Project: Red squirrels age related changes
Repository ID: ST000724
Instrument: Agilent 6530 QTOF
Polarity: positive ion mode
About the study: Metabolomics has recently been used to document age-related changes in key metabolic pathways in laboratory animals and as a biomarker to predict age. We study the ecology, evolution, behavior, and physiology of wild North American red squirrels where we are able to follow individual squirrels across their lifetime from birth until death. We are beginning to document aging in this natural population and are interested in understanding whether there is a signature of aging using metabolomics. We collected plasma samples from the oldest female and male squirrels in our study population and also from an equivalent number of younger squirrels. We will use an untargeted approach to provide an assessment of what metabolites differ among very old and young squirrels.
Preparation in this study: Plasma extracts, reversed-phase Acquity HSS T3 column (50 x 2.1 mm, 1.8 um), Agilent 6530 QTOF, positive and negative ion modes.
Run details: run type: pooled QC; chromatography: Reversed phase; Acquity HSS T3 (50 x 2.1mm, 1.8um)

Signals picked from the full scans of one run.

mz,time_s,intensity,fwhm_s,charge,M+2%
173.078,140,3.8e4,11,1,-
168.057,153,2.6e4,8,-,-
149.026,154,2.5e4,8,1,-
166.052,154,2.9e6,8,1,-
120.048,154,6.2e5,8,1,-
188.033,154,3.2e4,7,1,-
131.016,155,1.8e4,8,1,-
146.083,155,1.6e4,8,1,-
121.051,167,2.6e4,16,-,-
232.154,170,1.9e4,9,1,-
260.093,171,2.1e4,9,1,7
141.959,178,2.1e4,162,-,-
180.063,182,2.2e4,10,-,-
166.084,198,1.6e4,8,-,-
220.118,203,8.1e4,8,1,2
242.100,203,5.3e4,8,1,-
157.083,211,1.6e4,6,1,-
169.047,217,1.5e4,7,-,-
217.104,220,2.9e4,8,1,-
159.091,221,1.8e4,7,1,28
205.097,221,2.4e6,7,1,26
188.071,221,1.1e6,7,-,-
189.070,221,3.7e5,7,1,1
409.188,221,8.4e4,6,1,51
227.079,221,5.1e4,8,1,24
139.073,231,8.2e4,5,1,-
157.083,234,3.3e4,5,1,-
220.120,237,2.7e5,4,1,1
304.104,246,2.3e4,7,1,-
309.059,246,1.4e5,6,1,3
244.155,249,1.9e4,6,1,2
247.145,252,7.8e4,6,1,2
187.094,254,2.3e4,5,-,-
157.084,268,3.1e4,5,1,-
147.057,269,2.4e4,5,1,-
114.092,275,2.5e5,5,1,1
136.074,275,1.7e5,5,1,1
227.176,275,5.0e4,4,1,-
249.157,275,3.8e4,5,1,-
246.170,280,2.5e4,5,1,-
